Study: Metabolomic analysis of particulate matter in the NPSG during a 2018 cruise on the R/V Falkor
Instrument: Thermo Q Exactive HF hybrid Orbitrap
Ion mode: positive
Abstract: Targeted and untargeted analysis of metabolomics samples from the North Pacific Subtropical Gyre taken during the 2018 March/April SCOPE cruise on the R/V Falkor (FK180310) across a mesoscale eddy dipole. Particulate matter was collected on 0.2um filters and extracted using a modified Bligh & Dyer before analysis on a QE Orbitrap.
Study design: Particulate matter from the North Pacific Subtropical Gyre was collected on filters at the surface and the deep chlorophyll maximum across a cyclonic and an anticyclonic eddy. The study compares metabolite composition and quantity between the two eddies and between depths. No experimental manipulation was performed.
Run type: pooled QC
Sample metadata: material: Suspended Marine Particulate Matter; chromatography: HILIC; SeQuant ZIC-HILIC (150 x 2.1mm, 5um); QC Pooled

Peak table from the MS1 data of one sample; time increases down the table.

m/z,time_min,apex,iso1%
128.071,5.58,9.1e4,-
244.191,5.58,8.7e4,-
329.158,5.60,2.7e5,-
330.191,5.60,1.3e5,-
299.148,5.60,1.3e5,-
424.254,5.60,1.2e5,-
332.170,5.60,1.1e5,-
410.239,5.60,1.1e5,-
365.237,5.60,9.5e4,-
325.201,5.60,9.3e4,-
264.181,5.60,9.0e4,-
466.265,5.60,8.7e4,-
261.133,5.60,8.7e4,-
205.127,5.60,8.1e4,-
199.169,5.60,7.9e4,-
207.138,5.60,7.5e4,-
140.021,5.60,7.1e4,-
199.133,5.61,8.7e4,-
98.097,5.61,7.5e4,-
274.165,5.63,2.7e5,-
118.123,5.63,2.4e5,-
271.116,5.63,1.8e5,-
299.186,5.63,1.0e5,-
272.150,5.63,1.0e5,-
98.061,5.63,1.0e5,-
258.170,5.63,9.8e4,-
161.096,5.63,8.7e4,-
101.080,5.63,7.5e4,-
96.958,5.63,7.3e4,-
414.989,5.63,7.2e4,-
394.244,5.64,1.5e5,-
274.274,5.64,1.4e5,-
327.142,5.64,1.2e5,-
121.065,5.64,1.1e5,-
280.264,5.64,8.4e4,-
406.280,5.64,8.2e4,-
397.184,5.64,7.6e4,-
384.978,5.64,7.3e4,-
271.191,5.64,7.1e4,-
396.223,5.64,6.8e4,-
278.160,5.66,3.7e5,-
248.150,5.66,3.2e5,-
288.181,5.66,2.7e5,-
209.118,5.66,1.7e5,-
232.155,5.66,1.5e5,-
418.244,5.66,1.5e5,-
86.097,5.66,1.5e5,-
237.149,5.66,1.4e5,-
297.131,5.66,1.3e5,-
448.291,5.66,1.1e5,-
288.217,5.66,9.7e4,-
376.197,5.66,9.2e4,-
183.113,5.66,9.2e4,-
89.072,5.66,9.0e4,-
443.226,5.66,8.6e4,-
112.084,5.66,8.3e4,-
153.127,5.66,7.3e4,-
100.025,5.66,7.2e4,-
243.207,5.66,6.6e4,-
118.123,5.67,3.1e5,-
292.176,5.67,3.0e5,-
151.087,5.67,2.3e5,-
197.118,5.67,2.3e5,-
229.144,5.67,1.8e5,-
118.181,5.67,1.7e5,-
213.112,5.67,1.6e5,-
390.212,5.67,1.2e5,-
368.228,5.67,1.2e5,-
297.170,5.67,1.1e5,-
295.153,5.67,1.1e5,-
411.989,5.67,1.1e5,-
224.128,5.67,1.1e5,-
273.170,5.67,1.0e5,-
177.091,5.67,9.8e4,-
301.126,5.67,9.6e4,-
239.089,5.67,9.1e4,-
149.014,5.67,9.0e4,-
339.142,5.67,8.9e4,-
167.143,5.67,8.6e4,-
161.999,5.67,8.3e4,-
427.231,5.67,7.9e4,-
259.118,5.67,7.5e4,-
230.175,5.67,7.3e4,-
137.107,5.67,6.6e4,-
313.143,5.67,6.5e4,-
120.093,5.69,3.6e5,-
378.213,5.69,3.1e5,-
392.228,5.69,2.9e5,-
324.202,5.69,2.7e5,-
195.138,5.69,2.7e5,-
94.547,5.69,2.0e5,-
313.163,5.69,1.8e5,-
87.094,5.69,1.8e5,-
271.154,5.69,1.7e5,-
311.147,5.69,1.5e5,-
118.018,5.69,1.4e5,-
408.223,5.69,1.4e5,-
374.218,5.69,1.3e5,-
166.098,5.69,1.2e5,-
300.181,5.69,1.2e5,-
448.255,5.69,1.0e5,-
422.239,5.69,1.0e5,-
140.107,5.69,1.0e5,-
147.117,5.69,1.0e5,-
179.143,5.69,9.7e4,-
152.082,5.69,9.1e4,-
153.102,5.69,8.8e4,-
294.155,5.69,6.8e4,-
492.281,5.69,6.7e4,-
322.186,5.70,3.1e5,-
376.233,5.70,2.9e5,-
195.102,5.70,1.5e5,-
315.181,5.70,1.1e5,-
163.076,5.70,9.2e4,-
410.275,5.70,9.0e4,-
478.265,5.70,8.3e4,-
354.213,5.70,8.0e4,-
176.140,5.72,3.8e5,-
149.096,5.72,1.6e5,-
235.165,5.72,1.4e5,-
231.123,5.72,9.0e4,-
180.061,5.72,7.4e4,-
227.212,5.73,1.4e5,-
152.057,5.73,9.7e4,-
268.155,5.73,9.1e4,-
247.167,5.73,8.7e4,-
123.103,5.75,3.2e5,-
126.105,5.75,1.6e5,-
382.244,5.75,1.6e5,-
110.060,5.75,1.6e5,-
209.043,5.75,8.6e4,-
118.418,5.76,3.1e5,-
118.154,5.76,2.0e5,-
192.102,5.76,1.1e5,-
118.020,5.76,1.1e5,-
170.089,5.76,9.9e4,-
357.968,5.76,6.9e4,-
105.044,5.76,6.9e4,-
117.756,5.78,3.2e5,-
62.073,5.78,9.9e4,-
91.030,5.79,1.1e5,-
358.222,5.79,1.0e5,-
329.196,5.79,9.2e4,-
102.056,5.79,8.5e4,-
118.418,5.81,3.0e5,-
127.076,5.81,2.4e5,-
105.070,5.81,1.8e5,-
255.122,5.81,1.7e5,-
341.196,5.81,1.7e5,-
253.143,5.81,1.6e5,-
152.107,5.81,1.6e5,-
135.081,5.81,1.5e5,-
302.160,5.81,1.4e5,-
385.184,5.81,1.4e5,-
402.249,5.81,1.0e5,-
363.221,5.81,1.0e5,-
121.094,5.81,9.8e4,-
289.165,5.81,8.0e4,-
357.191,5.81,8.0e4,-
120.087,5.81,7.9e4,-
166.071,5.81,7.8e4,-
341.158,5.82,1.7e5,-
436.255,5.82,1.6e5,-
320.171,5.82,1.6e5,-
434.239,5.82,1.0e5,-
227.427,5.82,9.9e4,-
462.270,5.82,9.8e4,-
494.296,5.82,8.0e4,-
367.173,5.82,7.9e4,-
309.131,5.82,7.5e4,-
285.030,5.82,6.9e4,-
396.223,5.82,6.6e4,-
331.175,5.82,6.4e4,-
283.154,5.84,1.5e5,-
228.123,5.84,1.4e5,-
118.182,5.84,1.3e5,-
223.133,5.84,1.3e5,-
316.176,5.84,1.3e5,-
325.163,5.84,1.1e5,-
241.155,5.84,1.1e5,-
337.205,5.84,1.1e5,-
350.181,5.84,1.0e5,-
140.107,5.84,9.2e4,-
98.069,5.84,9.2e4,-
476.286,5.84,9.0e4,-
199.133,5.84,8.8e4,-
280.264,5.84,8.8e4,-
155.054,5.84,7.7e4,-
98.097,5.84,7.5e4,-
243.160,5.84,7.2e4,-
251.164,5.84,6.9e4,-
291.070,5.86,1.9e5,-
325.201,5.86,9.5e4,-
256.155,5.86,8.1e4,-
253.180,5.86,7.3e4,-
137.107,5.86,5.8e4,-
181.170,5.87,2.3e5,-
269.088,5.88,1.1e5,-
158.101,5.88,7.6e4,-
294.155,5.88,6.7e4,-
